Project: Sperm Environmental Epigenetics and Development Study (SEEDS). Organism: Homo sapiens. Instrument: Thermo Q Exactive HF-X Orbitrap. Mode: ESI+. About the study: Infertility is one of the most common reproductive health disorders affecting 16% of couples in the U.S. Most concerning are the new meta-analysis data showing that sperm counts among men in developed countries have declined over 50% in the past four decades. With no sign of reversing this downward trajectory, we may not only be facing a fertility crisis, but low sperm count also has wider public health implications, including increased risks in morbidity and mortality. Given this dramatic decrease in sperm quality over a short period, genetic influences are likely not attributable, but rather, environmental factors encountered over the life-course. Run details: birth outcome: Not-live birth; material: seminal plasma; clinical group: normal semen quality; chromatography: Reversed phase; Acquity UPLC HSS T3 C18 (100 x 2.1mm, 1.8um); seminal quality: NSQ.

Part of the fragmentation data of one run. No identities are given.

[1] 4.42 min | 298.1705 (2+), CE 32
[110.0711, 55; 225.1505, 32; 234.1544, 41; 243.1588, 74; 257.1551, 31; 265.0206, 31; 266.0205, 58; 266.1628, 92; 267.9984, 34; 275.1682, 171; 275.6682, 36; 281.0510, 149; 282.0520, 208; 283.0356, 72; 284.0303, 153; 289.1636, 60; 298.1714, 228; 300.0624, 999; 301.0581, 151]

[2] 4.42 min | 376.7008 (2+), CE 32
[70.0654, 553; 84.0446, 491; 84.0811, 999; 86.0967, 608; 102.7254, 176; 116.0704, 415; 127.4199, 169; 129.1028, 816; 130.0499, 314; 136.0771, 318; 148.0587, 254; 201.1220, 270; 358.1751, 277; 363.8699, 615; 364.2027, 362; 442.2761, 245; 480.3134, 183]

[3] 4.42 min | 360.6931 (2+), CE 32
[55.1426, 91; 64.1833, 85; 70.0653, 999; 80.7796, 78; 84.0448, 170; 84.0809, 476; 86.0969, 256; 109.1055, 84; 110.0717, 551; 122.9241, 95; 129.1018, 549; 201.1288, 82; 287.3201, 100; 323.7030, 88; 351.2021, 114; 351.5334, 141; 354.1893, 106]

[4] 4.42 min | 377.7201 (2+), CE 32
[70.0653, 866; 72.0813, 217; 75.2564, 192; 84.0441, 443; 84.0807, 999; 86.0964, 308; 87.0556, 315; 102.0546, 204; 110.0720, 377; 116.0705, 589; 129.1024, 828; 207.0107, 202; 231.0844, 328; 345.5181, 249; 368.6959, 212; 377.7184, 668; 442.2700, 267; 476.2702, 207; 516.5280, 224]

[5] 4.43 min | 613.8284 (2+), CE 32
[129.1028, 180; 141.1010, 17; 157.0986, 16; 185.0939, 23; 197.1035, 14; 216.2321, 16; 222.1248, 21; 235.0937, 22; 240.1330, 22; 332.1435, 55; 494.2672, 25; 508.2879, 16; 549.3164, 25; 604.8283, 34; 605.3306, 24; 613.8289, 999; 658.3591, 56; 756.7502, 15; 987.5250, 23; 1149.2871, 20]

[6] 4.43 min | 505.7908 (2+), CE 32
[70.0654, 31; 84.0809, 130; 112.0875, 20; 116.0707, 75; 129.1025, 324; 141.1031, 19; 197.1030, 31; 214.1263, 19; 222.1232, 34; 240.1355, 42; 279.1447, 18; 386.2262, 40; 391.7167, 24; 434.2578, 38; 442.2778, 76; 448.2623, 30; 457.2676, 30; 496.7850, 24; 497.2820, 30; 505.7914, 999; 570.3679, 23; 771.4631, 43]

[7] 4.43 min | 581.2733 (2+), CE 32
[84.0446, 336; 84.0809, 213; 101.0710, 182; 102.0551, 243; 129.1026, 393; 130.0503, 626; 141.0661, 406; 147.0765, 999; 159.0765, 510; 187.0718, 476; 199.0707, 144; 217.0809, 225; 234.1085, 862; 239.1501, 137; 240.1359, 169; 355.1624, 170; 430.1958, 173; 576.2930, 196; 581.2676, 191; 704.3563, 265; 928.4507, 268; 1015.4570, 181]

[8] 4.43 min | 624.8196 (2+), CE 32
[110.0716, 89; 126.0559, 24; 128.1067, 23; 129.1023, 108; 144.0664, 24; 173.1289, 31; 183.1133, 34; 201.1243, 54; 517.7816, 31; 519.5708, 22; 560.3042, 73; 560.8077, 42; 602.2916, 26; 615.8110, 39; 616.3057, 43; 624.8203, 999; 679.3690, 35; 679.8668, 40; 778.3557, 24; 778.8454, 133; 779.3381, 67; 779.8474, 29]

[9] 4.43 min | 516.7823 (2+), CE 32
[84.0809, 26; 112.0874, 7; 116.0709, 39; 129.1022, 58; 129.1848, 7; 129.2072, 7; 240.1305, 7; 251.1378, 7; 402.7096, 21; 403.2167, 10; 411.7157, 14; 436.7382, 14; 445.2548, 16; 445.7547, 9; 468.2542, 39; 468.7576, 20; 507.7753, 13; 508.2736, 26; 516.7819, 999; 872.4508, 7; 1010.5838, 28; 1011.5566, 11]

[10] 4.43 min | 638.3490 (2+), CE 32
[105.0660, 156; 129.1025, 399; 130.0502, 70; 147.0767, 75; 181.0603, 42; 186.1238, 96; 199.0708, 46; 216.0977, 155; 217.0808, 38; 234.1089, 97; 240.1340, 35; 299.1340, 31; 317.1469, 29; 419.2267, 46; 490.2628, 64; 565.3126, 29; 589.3281, 39; 629.3372, 39; 629.8428, 42; 638.3499, 999; 687.3691, 34; 786.4420, 33]

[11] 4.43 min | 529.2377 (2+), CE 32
[102.0551, 30; 175.1190, 30; 222.6557, 45; 287.1772, 41; 408.7017, 132; 409.2021, 37; 414.7020, 55; 423.7071, 139; 424.2074, 52; 456.7308, 37; 465.2440, 278; 465.7452, 112; 471.2448, 106; 471.7427, 64; 480.2494, 999; 480.7505, 434; 529.2396, 101]

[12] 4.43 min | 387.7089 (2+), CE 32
[70.0654, 82; 84.0445, 148; 86.0966, 72; 90.0550, 62; 102.0551, 79; 112.0871, 46; 115.0867, 59; 175.1192, 50; 202.1249, 46; 258.6660, 71; 288.2045, 43; 313.1609, 62; 313.6588, 26; 322.1618, 110; 322.6567, 38; 323.1891, 42; 331.1668, 221; 331.6700, 71; 369.6978, 30; 378.7032, 225; 379.2024, 114; 387.7089, 999]

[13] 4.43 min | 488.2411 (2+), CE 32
[70.0289, 150; 72.0809, 999; 84.0444, 329; 84.0810, 199; 101.0710, 278; 129.1022, 361; 130.0501, 616; 145.0618, 102; 147.0768, 959; 173.0558, 147; 217.0831, 195; 226.1191, 239; 227.1040, 104; 234.1087, 478; 239.1499, 117; 240.1351, 148; 244.1298, 203; 272.1246, 167; 355.1630, 135; 576.2998, 143; 704.3666, 191; 742.3780, 186]

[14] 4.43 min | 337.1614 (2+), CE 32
[60.0446, 62; 70.0653, 162; 84.0445, 114; 84.0809, 805; 86.0963, 74; 102.0553, 52; 116.0704, 253; 129.1024, 999; 139.0873, 51; 195.1133, 54; 197.1047, 183; 214.1292, 106; 222.1228, 70; 223.1067, 61; 240.1338, 74; 277.1707, 56; 331.5262, 62; 331.8566, 79; 345.2272, 51; 386.2269, 290; 442.2784, 418; 443.2815, 73]

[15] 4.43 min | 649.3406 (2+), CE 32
[105.0660, 116; 129.1022, 72; 130.0501, 29; 147.0767, 32; 181.0609, 31; 199.0714, 21; 216.0981, 85; 234.1089, 19; 256.0905, 23; 491.2917, 17; 508.3231, 23; 512.2462, 22; 611.3116, 32; 619.3873, 25; 640.3337, 25; 640.8313, 29; 649.3404, 999; 724.4031, 41; 852.4855, 32; 981.5266, 25; 1082.5845, 49; 1083.5857, 20]

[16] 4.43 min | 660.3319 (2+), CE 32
[129.1021, 11; 165.0660, 9; 468.1730, 10; 508.3209, 9; 543.7819, 22; 544.2771, 9; 587.2923, 9; 596.3036, 78; 596.7974, 34; 619.3864, 11; 637.8200, 30; 638.3168, 27; 638.8175, 10; 642.8145, 9; 645.3254, 11; 651.3252, 28; 651.8201, 63; 652.3225, 23; 660.3316, 999; 852.4898, 14; 954.4871, 8; 1297.6541, 15]

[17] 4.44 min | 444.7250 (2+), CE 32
[72.0809, 944; 84.0445, 528; 84.0809, 334; 86.0968, 114; 101.0712, 195; 102.0552, 176; 118.0863, 155; 129.1025, 999; 181.0608, 140; 226.0757, 153; 226.1275, 133; 239.1526, 164; 240.1346, 229; 336.1659, 162; 337.1513, 482; 354.1766, 125; 355.1629, 298; 361.2085, 158; 372.1897, 125; 472.2426, 127; 477.2419, 181; 489.2692, 149]

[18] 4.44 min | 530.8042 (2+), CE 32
[84.0809, 62; 129.1025, 192; 186.1240, 35; 409.2026, 32; 409.7048, 92; 415.6932, 36; 424.2075, 31; 424.7102, 105; 466.2469, 259; 466.7473, 46; 472.2494, 114; 472.7435, 32; 480.2510, 64; 480.7531, 36; 481.2523, 999; 481.7534, 198; 482.2522, 32; 490.2621, 33; 530.8059, 136]

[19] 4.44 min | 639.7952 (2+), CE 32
[101.0711, 162; 105.0661, 410; 106.0496, 91; 129.1024, 999; 130.0502, 168; 130.1060, 145; 147.0765, 182; 181.0614, 180; 186.1242, 225; 193.0824, 174; 199.0710, 133; 216.0979, 490; 217.0906, 90; 234.1090, 220; 240.1359, 128; 257.1609, 79; 355.1616, 241; 383.1560, 78; 490.2631, 89; 629.8509, 97; 630.3448, 79; 754.3417, 77]

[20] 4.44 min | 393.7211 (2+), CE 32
[55.0543, 77; 60.0448, 229; 70.0652, 90; 72.0808, 999; 84.0446, 215; 84.0808, 284; 86.0968, 418; 102.0565, 63; 105.0657, 277; 110.0713, 422; 129.1026, 635; 181.0607, 109; 183.1466, 66; 185.1655, 62; 216.0985, 282; 299.1355, 70; 330.1874, 109; 359.1932, 62; 370.7261, 91; 371.2112, 73; 436.8658, 68; 687.3649, 110]

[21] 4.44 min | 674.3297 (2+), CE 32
[101.0710, 71; 129.1024, 153; 181.0618, 37; 226.1192, 40; 239.1498, 43; 240.1346, 52; 284.0862, 39; 337.1509, 40; 355.1620, 127; 373.1768, 38; 477.2422, 81; 552.2943, 183; 552.7954, 81; 576.3105, 109; 609.8088, 48; 665.3237, 290; 665.8246, 200; 666.3231, 62; 674.3293, 999; 691.3380, 126; 819.4327, 85; 947.4954, 60]

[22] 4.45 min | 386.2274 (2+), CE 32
[60.0447, 87; 70.0651, 194; 84.0810, 367; 86.0963, 104; 87.0555, 99; 115.0504, 81; 116.0706, 319; 129.1023, 733; 162.0784, 82; 197.1028, 167; 214.1295, 94; 216.1348, 73; 226.1738, 81; 252.0729, 646; 253.0743, 530; 254.0772, 999; 285.6896, 86; 329.2059, 112; 363.5302, 128; 377.2233, 106; 442.2769, 472; 443.2794, 93]

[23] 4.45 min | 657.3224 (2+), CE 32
[101.0707, 123; 105.0655, 155; 110.0712, 630; 129.1026, 999; 138.0550, 414; 156.0768, 120; 168.0656, 278; 187.1462, 161; 204.0851, 268; 274.0901, 209; 366.1431, 173; 429.2586, 172; 540.7548, 131; 585.6255, 128; 634.8182, 262; 635.3152, 391; 648.3138, 142; 648.8025, 172; 649.2917, 139; 650.9545, 183; 651.2927, 208; 863.3730, 151]

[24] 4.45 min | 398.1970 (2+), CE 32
[70.0651, 134; 84.0438, 131; 84.0808, 262; 86.0964, 642; 87.0546, 110; 88.0394, 273; 110.0714, 999; 129.1023, 512; 141.0666, 99; 141.1024, 119; 156.0776, 321; 158.0924, 169; 183.1141, 106; 201.1232, 858; 229.1185, 115; 302.8059, 94; 389.6935, 594; 416.9139, 90; 449.2485, 135; 449.5779, 80; 454.9254, 310; 455.2578, 332]

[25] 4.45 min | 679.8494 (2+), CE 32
[105.0656, 41; 110.0711, 38; 129.1024, 174; 216.0965, 40; 290.1491, 34; 332.1423, 55; 613.8251, 107; 614.3235, 54; 625.8238, 54; 626.3329, 41; 643.8245, 78; 644.3203, 43; 652.8342, 999; 653.3358, 532; 658.3538, 63; 661.8333, 127; 662.3490, 54; 670.8468, 74; 671.3406, 39; 679.8521, 229; 755.8573, 50; 796.1588, 38]

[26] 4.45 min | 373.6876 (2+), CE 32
[55.0546, 86; 70.0655, 34; 72.0809, 999; 112.0870, 38; 115.0863, 30; 169.0976, 80; 187.1079, 214; 215.1028, 137; 239.1514, 55; 241.1306, 40; 373.6876, 46; 403.2364, 32; 416.1790, 47; 433.2014, 48; 532.2738, 279; 533.2787, 40; 647.2994, 214; 648.3020, 43]

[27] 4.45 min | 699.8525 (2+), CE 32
[110.0714, 117; 127.0867, 35; 129.1022, 45; 130.0862, 30; 141.1026, 44; 147.1131, 34; 169.0970, 48; 186.1239, 224; 214.1188, 82; 225.0983, 14; 234.1455, 38; 239.1521, 23; 321.1777, 41; 486.2574, 47; 690.8529, 56; 691.3466, 44; 699.8535, 999; 941.4709, 26; 971.4943, 34; 1078.5295, 15; 1086.5223, 18; 1185.5940, 28]

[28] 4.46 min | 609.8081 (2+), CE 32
[101.0711, 84; 129.1023, 135; 173.0559, 29; 226.1194, 42; 239.1512, 38; 240.1346, 43; 244.1292, 36; 272.1237, 42; 355.1644, 41; 465.2448, 36; 465.7372, 40; 477.2415, 54; 552.2963, 73; 552.7944, 37; 576.3096, 82; 600.8046, 36; 601.2960, 69; 609.8081, 999; 691.3372, 110; 692.3375, 27; 819.4313, 73; 947.4955, 29]

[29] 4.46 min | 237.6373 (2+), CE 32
[59.2656, 50; 59.2729, 46; 73.0469, 130; 86.0963, 126; 88.0389, 108; 89.0418, 47; 91.0568, 43; 107.0521, 105; 124.0397, 43; 136.0755, 51; 146.0601, 250; 191.0814, 55; 192.1021, 95; 204.9650, 44; 207.0323, 79; 207.0706, 220; 208.0701, 55; 222.9755, 84; 223.0638, 999; 224.0640, 179; 225.0802, 67; 288.2033, 58]

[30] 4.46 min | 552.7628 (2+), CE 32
[84.0445, 513; 84.0809, 225; 101.0710, 294; 102.0551, 200; 129.1023, 485; 130.0501, 661; 147.0765, 999; 181.0607, 144; 199.0716, 157; 217.0817, 224; 226.1190, 110; 234.1084, 633; 239.1503, 137; 240.1344, 157; 337.1503, 195; 355.1611, 549; 383.1562, 181; 397.2788, 116; 576.3018, 176; 704.3562, 144; 754.3369, 121; 853.4038, 150]

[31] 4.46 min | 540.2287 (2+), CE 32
[84.0439, 80; 84.0803, 63; 86.0962, 66; 110.0715, 559; 129.1020, 73; 136.0758, 88; 209.1399, 54; 237.1262, 64; 404.6813, 76; 405.6844, 73; 425.6915, 215; 426.1906, 92; 434.6931, 149; 435.2037, 60; 469.2239, 114; 476.2280, 55; 482.7259, 127; 483.2292, 70; 491.2397, 950; 491.7420, 387; 510.2338, 59; 540.2299, 999]

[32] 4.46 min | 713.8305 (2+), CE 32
[101.0709, 24; 110.0715, 82; 129.1021, 43; 324.0820, 18; 519.7631, 39; 550.2672, 21; 554.7742, 17; 563.2849, 179; 563.7798, 67; 576.3062, 37; 577.2896, 32; 612.2874, 17; 620.7991, 94; 621.2998, 35; 661.3157, 17; 670.3250, 34; 670.8294, 16; 691.3471, 17; 696.3185, 23; 704.8366, 38; 705.3228, 29; 713.8342, 999]

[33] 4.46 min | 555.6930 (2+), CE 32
[84.0445, 317; 84.0807, 193; 86.0962, 183; 110.0716, 999; 112.0870, 142; 129.1021, 225; 130.0501, 176; 136.0754, 380; 147.0768, 210; 182.0814, 144; 201.1234, 142; 426.1640, 113; 469.6887, 196; 470.1865, 148; 482.6908, 144; 485.1994, 120; 491.7048, 135; 492.2085, 110; 507.2075, 182; 539.7379, 100; 543.9854, 195; 692.0401, 98]

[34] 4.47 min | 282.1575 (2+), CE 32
[110.0718, 126; 181.5993, 36; 190.1835, 37; 241.1464, 104; 250.1474, 232; 250.6483, 88; 253.8770, 41; 259.1557, 318; 259.6546, 87; 266.0209, 63; 268.9794, 96; 273.1556, 63; 282.1559, 310; 284.0310, 148; 285.0103, 203; 300.0630, 999; 301.0604, 137]

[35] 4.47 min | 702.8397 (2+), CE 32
[101.0711, 32; 110.0715, 210; 129.1023, 80; 141.0655, 35; 159.0767, 35; 187.0723, 29; 239.1513, 25; 240.1352, 24; 355.1671, 30; 477.2415, 45; 552.2948, 111; 552.8008, 36; 576.3082, 65; 609.8093, 83; 610.3099, 44; 691.3397, 71; 693.8287, 24; 702.8427, 999; 819.4328, 58; 947.4988, 41; 964.5026, 54; 965.4954, 62]

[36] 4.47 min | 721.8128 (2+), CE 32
[110.0719, 99; 157.4265, 51; 252.0694, 43; 302.7924, 89; 355.1661, 56; 619.7715, 64; 669.2867, 78; 704.3159, 82; 712.3459, 90; 712.8150, 310; 713.3079, 159; 721.8193, 999; 739.2222, 51]

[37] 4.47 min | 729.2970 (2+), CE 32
[110.0716, 999; 110.6056, 192; 115.0869, 217; 129.1034, 428; 197.2703, 186; 201.1212, 187; 202.4700, 166; 227.5726, 207; 583.7980, 196; 598.2999, 278; 656.5829, 212; 658.9937, 722; 659.3228, 237; 698.2986, 267; 706.2994, 248; 706.8061, 601; 707.3069, 482; 707.8016, 405; 720.7902, 535; 721.2979, 388]

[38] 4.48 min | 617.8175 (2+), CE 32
[86.0966, 135; 101.0709, 88; 110.0719, 66; 129.0666, 54; 129.1021, 188; 130.0500, 534; 145.0611, 49; 147.0766, 999; 201.0884, 51; 201.1205, 50; 218.1130, 166; 275.1327, 73; 362.1672, 179; 548.2740, 45; 586.3215, 55; 608.8100, 42; 617.8160, 258; 687.3589, 42; 873.4684, 83; 960.4940, 41; 1088.5637, 109; 1089.5481, 46]

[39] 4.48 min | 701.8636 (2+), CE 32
[110.0714, 693; 111.0749, 37; 129.1031, 30; 209.1034, 29; 235.1196, 28; 288.1471, 33; 411.2326, 77; 416.2616, 41; 439.2295, 111; 482.7554, 30; 551.2874, 33; 552.2930, 67; 576.3121, 29; 609.8047, 59; 659.3471, 32; 691.3364, 36; 701.8669, 999; 796.4102, 39; 819.4338, 29; 947.4791, 42; 964.5021, 318; 965.4991, 126]

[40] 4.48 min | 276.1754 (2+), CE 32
[60.0807, 20; 84.0812, 23; 85.0284, 127; 110.0712, 137; 115.0756, 22; 145.0493, 29; 226.1581, 47; 235.1626, 189; 235.6621, 70; 244.1680, 450; 244.6672, 208; 253.1727, 619; 253.6754, 167; 267.1696, 135; 267.6723, 45; 276.1775, 999; 360.2480, 23; 378.2684, 44; 396.2775, 35; 516.9344, 19]

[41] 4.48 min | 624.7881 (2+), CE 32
[101.0709, 176; 102.0552, 170; 110.0713, 321; 129.1029, 221; 141.0665, 193; 159.0764, 250; 187.0724, 198; 216.0993, 284; 234.1102, 116; 240.1384, 99; 342.2308, 107; 572.2734, 147; 587.7999, 139; 588.2948, 106; 594.2896, 227; 594.7892, 124; 602.8007, 999; 603.2983, 535; 608.3359, 132; 615.7826, 149; 616.2939, 118; 928.4763, 108]

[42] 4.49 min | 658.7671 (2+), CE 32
[110.0715, 999; 129.1025, 204; 136.0754, 81; 147.0767, 87; 197.1018, 71; 225.0987, 79; 254.1250, 96; 284.1363, 72; 497.2599, 97; 571.2990, 71; 606.2852, 68; 610.3140, 89; 625.3589, 87; 643.2795, 410; 653.0035, 105; 653.3261, 252; 653.6561, 170; 753.4092, 117; 756.3642, 96; 869.4437, 74; 882.4586, 97; 956.4809, 97]

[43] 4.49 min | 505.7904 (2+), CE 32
[70.0652, 37; 84.0809, 124; 116.0708, 79; 129.1024, 301; 130.1054, 20; 197.1043, 26; 214.1238, 24; 222.1245, 27; 240.1361, 34; 386.2239, 39; 391.7173, 25; 434.2663, 42; 442.2779, 83; 448.2574, 32; 448.7592, 19; 457.2664, 20; 496.7943, 22; 497.2831, 21; 505.7914, 999; 570.3694, 26; 657.3975, 21; 771.4506, 40]

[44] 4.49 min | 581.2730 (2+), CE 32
[84.0444, 352; 84.0806, 168; 101.0706, 226; 102.0551, 247; 124.0396, 150; 129.1022, 295; 130.0500, 638; 141.0663, 370; 147.0767, 999; 159.0766, 536; 187.0723, 391; 217.0819, 238; 234.1088, 822; 240.1370, 147; 355.1639, 134; 488.2399, 232; 576.2935, 211; 581.2735, 399; 704.3588, 245; 928.4406, 275; 975.4694, 177; 1015.4675, 182]

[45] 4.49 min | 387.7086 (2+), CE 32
[70.0653, 132; 84.0446, 202; 86.0963, 84; 90.0551, 94; 102.0543, 62; 115.0875, 81; 162.0760, 66; 163.0802, 80; 175.1184, 62; 235.0676, 58; 237.0682, 60; 252.0722, 324; 253.0754, 587; 254.0775, 553; 255.0803, 750; 258.6670, 86; 322.1620, 112; 331.1653, 230; 331.6675, 71; 378.7058, 197; 379.2003, 142; 387.7088, 999]

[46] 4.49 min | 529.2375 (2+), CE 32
[84.0444, 161; 86.0962, 124; 110.0715, 304; 112.0869, 61; 129.1022, 56; 130.0508, 60; 147.0775, 62; 408.7043, 72; 423.7076, 130; 465.2438, 238; 465.7479, 92; 471.2439, 93; 471.7450, 59; 480.2494, 999; 480.7509, 356; 513.9888, 58; 514.2377, 93; 518.2435, 222; 518.4954, 335; 518.7434, 118; 524.9988, 101; 525.2432, 62]

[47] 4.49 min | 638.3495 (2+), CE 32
[105.0661, 163; 110.0720, 369; 129.1027, 451; 147.0765, 88; 181.0608, 72; 186.1234, 70; 216.0990, 165; 302.8055, 69; 372.0147, 54; 638.3445, 999]

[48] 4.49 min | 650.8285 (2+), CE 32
[129.1025, 203; 145.0606, 53; 157.0975, 59; 175.0712, 41; 185.0923, 78; 186.0878, 40; 193.0814, 54; 224.1024, 46; 232.0921, 50; 240.1340, 65; 329.1460, 54; 416.1759, 39; 434.1882, 336; 435.1928, 38; 569.3070, 48; 598.3092, 68; 641.8234, 68; 642.3187, 59; 650.8286, 999; 754.3845, 52; 867.4702, 238; 868.4770, 78]

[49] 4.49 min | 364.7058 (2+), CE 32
[70.0654, 77; 82.0648, 33; 84.0444, 76; 86.0965, 80; 102.0546, 47; 110.0587, 58; 112.0871, 56; 115.0855, 26; 128.0715, 84; 166.1130, 43; 175.1188, 43; 201.1244, 30; 222.6559, 102; 230.6348, 72; 286.6434, 58; 287.1783, 148; 299.6531, 30; 308.1641, 399; 308.6654, 96; 343.1874, 76; 356.1953, 54; 364.7061, 999]

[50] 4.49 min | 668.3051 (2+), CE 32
[101.0712, 532; 102.0553, 275; 106.0502, 399; 129.1023, 549; 141.0661, 637; 159.0766, 783; 175.0720, 378; 187.0724, 760; 193.0822, 999; 216.0980, 639; 240.1367, 334; 303.1313, 326; 355.1616, 274; 430.1985, 263; 572.2643, 245; 615.7840, 300; 659.2922, 279; 659.8023, 260; 668.3063, 827; 928.4379, 548; 1015.4778, 272; 1143.5320, 273]

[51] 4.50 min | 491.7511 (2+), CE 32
[70.0653, 50; 72.0809, 766; 110.0717, 322; 156.0771, 344; 171.1494, 420; 187.1085, 59; 199.1452, 113; 239.1523, 60; 267.1102, 47; 335.1703, 165; 335.6708, 51; 392.6833, 64; 442.2118, 93; 491.7521, 999; 532.2753, 71; 647.3047, 50; 669.3342, 125; 670.3444, 43; 784.3580, 241; 785.3680, 71; 827.4233, 51; 883.4167, 49]

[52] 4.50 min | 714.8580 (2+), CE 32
[129.1025, 146; 130.0502, 145; 147.0767, 203; 157.0976, 34; 185.0930, 34; 199.0694, 32; 216.0952, 29; 217.0811, 40; 234.1086, 132; 240.1377, 45; 329.1467, 31; 562.2472, 230; 563.2501, 28; 569.3036, 57; 675.3239, 31; 696.8497, 28; 705.8530, 51; 706.3446, 43; 714.8605, 999; 754.3851, 48; 867.4695, 176; 868.4727, 45]

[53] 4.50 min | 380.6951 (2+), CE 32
[55.0546, 54; 72.0809, 999; 84.0810, 134; 88.0394, 235; 101.0710, 72; 118.0866, 107; 127.0506, 91; 129.1024, 545; 145.0612, 118; 173.0560, 136; 222.1219, 56; 226.1186, 191; 239.1504, 164; 240.1339, 188; 244.1302, 77; 272.1249, 80; 294.6711, 62; 355.1603, 85; 361.2098, 98; 471.2572, 103; 472.2435, 124; 489.2672, 120]

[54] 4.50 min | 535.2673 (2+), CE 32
[84.0447, 165; 84.0812, 157; 86.0968, 161; 101.0715, 110; 110.0714, 746; 112.1127, 146; 129.1031, 69; 129.1383, 95; 171.1496, 239; 187.1100, 101; 199.1428, 86; 225.0964, 60; 378.6879, 89; 407.2880, 75; 461.3356, 58; 468.7523, 72; 482.7502, 88; 526.2539, 154; 526.7574, 99; 535.2616, 999; 827.4527, 66; 871.3840, 113]

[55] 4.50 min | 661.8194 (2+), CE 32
[129.1023, 148; 222.1241, 23; 240.1347, 29; 272.0827, 16; 359.1156, 16; 369.1373, 15; 434.1910, 15; 456.1697, 60; 542.2519, 15; 569.2797, 23; 586.2886, 12; 609.3034, 19; 618.3051, 15; 652.8159, 36; 653.3113, 27; 661.8197, 999; 667.3099, 12; 754.3396, 60; 755.3467, 15; 861.4556, 32; 882.4273, 15; 1083.5037, 18]

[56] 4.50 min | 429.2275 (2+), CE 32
[60.0448, 160; 70.0653, 999; 74.0601, 74; 84.0443, 407; 84.0808, 446; 86.0964, 515; 88.0388, 69; 101.0714, 108; 102.0554, 112; 105.0663, 138; 106.0501, 92; 110.0717, 440; 120.0812, 79; 129.1023, 661; 148.0618, 101; 157.0977, 68; 216.0986, 95; 302.7860, 81; 316.1922, 66; 372.6849, 147; 424.2109, 70; 429.2304, 811]

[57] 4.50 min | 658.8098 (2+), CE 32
[101.0718, 64; 110.0715, 999; 129.1021, 304; 130.0503, 85; 136.0764, 166; 147.0766, 64; 167.0937, 74; 225.0996, 78; 254.1260, 87; 497.2645, 72; 510.2612, 74; 592.3053, 70; 606.2968, 129; 625.3509, 85; 643.2855, 281; 649.7755, 66; 652.9969, 84; 653.3291, 183; 653.6506, 99; 753.4045, 102; 869.4495, 72; 956.4697, 65]

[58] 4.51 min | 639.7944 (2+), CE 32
[101.0713, 562; 105.0661, 225; 106.0497, 459; 110.0717, 721; 129.1023, 806; 175.0709, 335; 181.0606, 305; 193.0819, 987; 198.0865, 251; 216.0979, 482; 239.1510, 227; 303.1294, 274; 337.1507, 356; 355.1638, 999; 383.1543, 292; 511.2113, 255; 578.2667, 299; 587.2654, 249; 621.7832, 269; 639.8036, 869; 754.3282, 345; 853.4044, 384]

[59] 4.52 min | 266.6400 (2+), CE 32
[69.0699, 181; 84.0446, 564; 86.0965, 999; 99.0558, 84; 101.0712, 559; 117.0660, 119; 120.0813, 134; 127.0500, 154; 129.0662, 165; 132.1017, 162; 145.0609, 188; 197.1286, 156; 226.6105, 197; 227.1111, 66; 235.1244, 272; 235.6248, 73; 240.0976, 148; 243.1355, 80; 255.1086, 133; 290.1444, 93; 308.1596, 99; 366.1361, 95]

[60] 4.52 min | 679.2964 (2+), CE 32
[101.0711, 30; 102.0551, 40; 106.0498, 22; 124.0394, 27; 129.1023, 39; 141.0659, 89; 159.0766, 95; 187.0719, 51; 193.0824, 23; 324.0810, 22; 355.1606, 20; 430.1557, 30; 528.7507, 75; 529.2326, 75; 586.2642, 106; 586.7610, 37; 644.2496, 25; 661.7787, 21; 670.2916, 36; 670.7875, 30; 679.2964, 999; 900.4062, 25]
